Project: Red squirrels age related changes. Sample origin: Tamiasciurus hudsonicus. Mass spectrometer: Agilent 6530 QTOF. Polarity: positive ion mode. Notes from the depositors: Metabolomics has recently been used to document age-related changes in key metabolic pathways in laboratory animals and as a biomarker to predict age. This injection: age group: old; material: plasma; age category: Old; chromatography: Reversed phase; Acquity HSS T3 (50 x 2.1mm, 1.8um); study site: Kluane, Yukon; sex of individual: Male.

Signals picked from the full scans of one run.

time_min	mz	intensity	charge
22.97	362.236	2.3e4	-
22.97	518.323	2.3e4	-
22.97	909.722	2.2e4	1
22.97	283.264	2.2e4	-
22.97	719.562	2.0e4	1
22.97	378.205	2.0e4	1
22.97	381.297	8.2e4	1
22.98	574.386	2.9e5	1
22.98	647.568	2.7e4	-
22.99	552.404	1.2e5	1
23.02	293.248	9.1e4	1
23.02	315.230	4.1e4	1
23.07	562.371	2.2e4	2
23.07	540.356	2.0e4	2
23.08	518.344	1.9e4	2
23.12	360.291	3.1e4	1
23.13	365.247	1.7e5	1
23.13	413.268	1.7e5	1
23.13	343.264	5.3e4	1
23.13	391.286	2.7e4	1
23.15	783.577	4.0e4	1
23.16	763.609	2.0e5	1
23.16	416.374	2.3e4	1
23.17	393.299	1.2e6	1
23.17	371.317	1.6e5	1
23.17	319.264	3.9e5	1
23.17	341.246	1.5e5	1
23.17	179.109	4.6e4	2
23.17	287.237	2.9e4	1
23.17	338.237	2.2e4	2
23.17	336.290	2.1e4	1
23.19	445.329	1.6e5	1
23.20	423.332	3.4e4	-
23.20	788.547	2.0e4	1
23.21	295.263	2.2e5	1
23.21	167.109	7.1e4	2
23.21	314.236	5.0e4	2
23.21	263.237	3.9e4	1
23.21	317.245	2.8e4	1
23.21	187.622	2.3e4	2
23.21	369.351	2.0e4	1
23.22	397.273	2.7e4	-
23.24	423.254	7.8e4	1
23.24	323.227	4.2e4	1
23.24	364.254	2.9e4	1
23.24	407.252	2.5e4	1
23.24	382.227	2.1e4	1
23.30	360.326	2.1e5	1
23.30	338.343	1.6e5	1
23.32	580.436	8.6e4	1
23.32	602.418	3.6e4	1
23.35	367.262	1.1e5	1
23.35	345.279	3.6e4	1
23.37	321.279	5.5e4	1
23.37	343.262	2.1e4	1
23.39	620.412	2.1e4	2
23.40	175.623	4.2e4	2
23.40	816.576	2.2e4	1
23.40	598.398	2.2e4	2
23.41	576.386	2.0e4	2
23.48	441.299	5.1e4	1
23.50	297.279	7.7e4	1
23.50	168.117	3.1e4	2
23.50	188.631	3.0e4	2
23.50	316.253	2.0e4	2
23.50	594.450	1.9e4	1
23.51	816.578	3.4e4	1
23.51	188.630	2.7e4	2
23.51	718.504	2.7e4	-
23.52	541.354	2.3e4	1
23.57	186.981	2.2e4	-
23.58	140.995	1.9e4	-
23.60	933.719	3.8e4	1
23.60	145.955	2.7e4	1
23.62	143.959	6.7e4	-
23.62	184.986	5.5e4	-
23.62	936.737	2.4e4	-
23.67	675.546	6.9e4	1
23.67	697.528	2.2e4	1
23.68	935.733	4.4e4	-
23.68	879.738	2.2e4	-
23.71	555.372	2.6e4	1
23.72	125.986	9.2e4	-
23.72	608.467	5.4e4	1
23.72	84.960	3.8e4	-
23.72	168.983	4.3e4	-
23.77	701.562	1.8e5	1
23.77	723.545	8.2e4	1
23.77	370.258	2.6e4	2
23.77	641.408	7.7e4	1
23.78	497.365	4.6e4	1
23.80	774.567	2.5e4	1
23.81	721.588	5.8e4	1
23.81	743.570	2.4e4	1
23.82	99.969	2.1e4	-
23.83	877.729	7.4e4	1
23.83	901.730	2.9e4	1
23.87	689.563	2.9e5	1
23.87	711.544	1.4e5	1
23.87	364.257	2.6e4	2
23.87	719.571	2.2e4	1
23.89	469.364	2.6e4	-
23.91	569.387	1.3e6	1
23.91	754.540	5.3e4	1
23.91	592.462	3.1e4	1
23.91	620.493	2.2e4	1
23.92	547.405	3.9e5	1
23.92	564.432	2.2e5	1
23.92	566.418	3.0e4	-
23.92	293.179	2.8e4	2
23.92	839.572	2.1e4	2
23.93	831.574	2.2e4	2
23.94	553.390	1.3e6	1
23.94	604.497	2.6e4	1
23.94	823.574	2.0e4	2
23.95	531.408	8.4e5	1
23.95	576.466	2.6e4	1
23.96	730.538	1.4e5	1
23.96	804.552	3.5e4	1
23.96	285.181	3.3e4	2
23.97	742.539	2.1e4	1
23.98	780.556	3.7e5	1
24.00	802.539	1.3e5	1
24.00	409.755	2.5e4	2
24.03	877.729	3.5e4	1
24.08	726.562	1.2e5	1
24.09	703.577	1.4e6	1
24.09	722.547	3.6e4	2
24.09	400.765	2.1e4	-
24.11	725.559	2.7e5	-
24.12	371.265	7.3e4	2
24.12	852.553	2.4e4	1
24.13	830.569	5.3e4	1
24.15	768.554	4.6e4	1
24.15	790.536	2.2e4	1
24.16	828.553	2.2e5	1
24.16	422.762	4.0e4	2
24.17	806.571	5.8e5	1
24.17	766.535	3.3e4	1
24.18	744.554	1.2e5	1
24.22	782.571	1.1e6	1
24.22	756.556	5.8e5	1
24.23	740.526	2.1e4	1
24.25	778.537	1.0e5	1
24.25	729.591	8.0e4	1
24.25	410.762	4.2e4	2
24.25	397.754	2.1e4	2
24.27	143.959	4.1e4	-
24.28	125.986	5.8e4	-
24.28	184.985	3.4e4	1
24.28	168.982	2.8e4	1
24.28	84.960	2.4e4	-
24.29	732.555	1.2e5	1
24.29	754.536	5.8e4	1
24.31	727.573	3.7e4	1
24.32	705.591	1.5e5	1
24.32	770.569	4.4e4	1
24.34	806.570	6.4e5	1
24.35	828.553	1.9e5	1
24.35	422.762	3.3e4	2
24.37	717.591	7.0e4	1
24.37	832.585	3.8e4	1
24.38	808.581	1.2e5	1
24.38	804.554	2.4e5	1
24.40	782.571	1.5e6	1
24.50	758.571	1.6e6	1
24.52	780.552	2.0e5	1
24.52	782.568	1.0e5	1
24.52	398.762	2.7e4	2
24.54	808.587	7.9e5	1
24.54	830.568	1.1e5	1
24.55	772.585	1.9e4	1
24.56	746.571	4.7e4	1
24.56	766.541	2.3e4	1
24.63	742.542	4.5e4	1
24.64	806.569	1.9e5	1
24.64	411.770	2.5e4	2
24.67	731.608	2.0e5	1
24.68	784.587	1.6e6	1
24.70	808.587	6.5e5	1
24.70	369.353	1.5e5	1
24.70	830.568	5.7e4	1
24.71	766.573	1.0e5	1
24.73	834.601	7.1e4	1
24.73	796.587	3.1e5	1
24.73	818.568	3.4e4	1
24.73	792.588	2.6e4	1
24.74	734.571	3.5e5	1
24.75	756.553	4.4e4	1
24.75	742.573	2.2e4	1
24.77	125.986	3.0e4	1
24.78	772.587	6.7e5	1
24.78	794.570	1.2e5	1
24.78	405.769	2.1e4	2
24.81	832.582	4.9e4	1
24.82	810.601	2.9e5	1
24.83	411.769	2.2e4	1
24.83	768.590	9.8e4	1
24.85	757.621	2.2e4	-
24.86	744.590	2.7e4	1
24.93	760.587	1.6e6	1
24.95	782.569	2.4e5	1
24.96	399.770	3.7e4	2
24.98	794.607	2.6e5	1
24.98	816.586	5.7e4	1
24.99	834.603	3.1e5	1
24.99	856.584	7.8e4	1
25.00	125.986	3.4e4	-
25.00	143.959	2.1e4	-
25.01	792.577	3.6e4	1
25.01	774.600	2.1e4	1
25.02	798.601	3.5e4	1
25.02	745.621	2.3e4	1
25.03	808.584	1.5e5	1
25.03	770.607	7.4e4	1
25.03	412.778	2.1e4	2
25.05	832.584	5.4e4	1
25.08	810.603	8.5e5	1
25.20	786.603	1.6e6	1
25.20	744.557	6.1e4	1
25.22	810.600	1.3e5	1
25.23	808.585	2.3e5	1
25.23	412.778	3.7e4	2
25.24	836.617	6.1e4	1
25.29	774.603	2.8e5	1
25.30	796.590	7.9e4	1
25.34	820.619	2.5e4	1
25.35	143.959	3.9e4	-
25.35	818.603	2.7e4	1
25.35	770.601	2.3e4	1
25.36	184.986	3.3e4	-
25.37	728.559	1.9e4	1
25.38	776.565	3.3e4	1
25.38	768.588	4.6e4	1
25.39	746.607	1.6e5	1
25.41	425.785	3.3e4	2
25.42	834.600	2.0e5	1
25.43	812.618	8.7e5	1
25.43	759.638	1.0e5	1
25.46	836.617	3.1e5	1
25.47	858.599	6.4e4	1
25.48	794.601	4.9e4	1
25.51	752.560	8.2e4	1
25.52	774.547	2.4e4	1
25.53	824.616	3.1e4	1
25.53	685.437	2.0e4	1
25.54	762.602	1.5e5	1
25.55	784.584	5.1e4	1
25.55	770.603	2.4e4	1
25.58	778.574	2.4e4	1
25.59	800.617	1.8e5	1
25.59	728.560	8.0e4	1
25.59	750.541	2.8e4	1
25.60	822.604	6.9e4	1
25.63	84.960	2.9e4	-
25.63	168.982	2.8e4	1
25.64	125.986	6.9e4	-
25.66	818.603	5.6e4	1
25.67	796.622	1.5e5	1
25.69	810.600	2.4e5	1
25.69	754.575	4.4e4	1
25.69	413.785	4.0e4	2
25.70	807.590	1.9e4	2
25.73	788.618	1.5e6	1
25.75	772.623	9.4e4	1
25.78	746.571	2.4e4	1
25.79	730.576	1.1e5	1
25.80	752.557	2.8e4	1
25.83	811.634	1.1e5	1
25.84	833.650	1.9e4	1
25.94	773.648	2.7e4	1
25.95	615.496	3.5e4	1
25.99	836.616	1.5e5	1
26.00	814.634	2.6e5	1
26.00	426.793	1.9e4	2
26.03	838.630	4.3e4	1
26.06	935.734	2.1e4	1
26.08	665.513	1.9e4	1
26.11	84.960	3.5e4	-
26.16	701.551	1.1e5	1
26.16	780.590	2.1e4	1
26.18	937.747	2.1e4	1
26.19	369.352	2.6e4	1
26.19	616.566	2.3e4	1
26.22	641.515	3.7e5	1
26.22	636.559	2.7e4	1
26.22	601.521	2.4e4	1
26.23	748.624	2.7e4	1
26.26	143.959	4.2e4	-
26.28	802.634	4.2e4	1
26.28	730.577	2.5e4	1
26.28	168.982	3.7e4	1
26.38	143.964	4.2e4	-
26.38	369.424	2.7e4	1
26.38	84.960	3.7e4	-
26.38	369.353	2.7e4	-
26.38	695.576	2.4e4	-
26.38	669.560	2.4e4	1
26.39	695.761	2.5e4	1
26.39	669.736	2.5e4	1
26.39	920.008	2.3e4	1
26.39	671.750	1.9e4	1
26.40	908.014	2.0e4	1
26.41	671.574	2.0e4	1
26.42	184.985	3.8e4	-
26.43	84.952	3.6e4	-
26.43	703.751	2.3e4	1
26.48	774.639	6.1e4	1
26.48	796.621	3.9e4	1
26.49	787.672	1.4e5	1
26.49	809.653	7.8e4	1
26.51	732.592	3.6e4	1
26.56	703.565	2.4e4	-
26.58	920.005	2.2e4	-
26.60	790.636	2.3e4	1
26.63	813.687	1.6e5	1
26.63	835.669	1.0e5	1
26.63	691.530	3.0e4	1
26.68	836.908	2.8e4	-
26.69	143.965	4.1e4	-
26.73	662.779	2.9e4	1
26.74	640.787	1.9e4	1
26.79	617.670	1.4e5	1
26.84	816.878	4.7e4	1
26.86	84.953	3.8e4	-
26.89	876.965	3.9e4	-
26.90	667.704	2.7e4	1
26.93	168.994	3.5e4	-
26.95	920.006	3.1e4	1
26.97	877.972	2.4e4	1
26.99	875.961	6.6e4	-
27.04	876.716	3.7e4	1
27.07	703.566	4.7e4	-
27.10	638.574	2.4e4	1
27.11	643.530	3.8e5	1
27.11	603.537	3.4e4	1
27.13	667.534	4.1e4	1
27.18	801.687	7.4e4	1
27.18	143.959	4.2e4	-
27.18	823.673	2.1e4	1
27.22	184.986	3.5e4	-
27.27	873.698	2.6e4	1
27.29	933.721	2.2e4	1
27.36	908.774	2.9e4	-
27.39	909.729	4.9e4	-
27.40	907.770	4.5e4	-
27.41	910.726	3.0e4	-
27.45	842.665	4.9e4	1
27.49	911.732	2.4e4	-
27.54	669.551	2.2e4	1
27.59	622.615	3.5e4	1
27.59	604.603	2.2e4	1
27.60	644.597	6.5e4	1
27.65	687.570	2.4e4	1
27.72	916.711	2.7e4	1
27.74	915.707	4.5e4	-
27.80	670.606	3.0e4	-
27.80	671.600	1.9e4	-
27.99	815.702	8.6e4	1
27.99	837.684	2.1e4	1
28.16	899.787	1.9e4	-
28.22	687.571	3.5e4	-
28.22	898.787	2.8e4	-
28.31	702.553	4.6e4	-
28.34	701.550	9.4e4	-
28.37	84.960	4.1e4	-
28.39	935.734	4.5e4	-
28.42	936.737	2.8e4	-
28.44	645.545	3.4e4	1
28.50	658.613	3.2e4	1
28.50	636.631	2.4e4	1
28.60	903.745	2.2e5	1
28.65	937.746	2.9e4	1
28.69	938.012	3.0e4	-
28.69	937.003	2.0e4	-
29.54	933.982	2.4e4	1
29.55	895.945	2.2e4	1
29.60	632.791	2.5e4	1
29.60	672.778	1.3e5	1
29.60	650.808	4.3e4	1
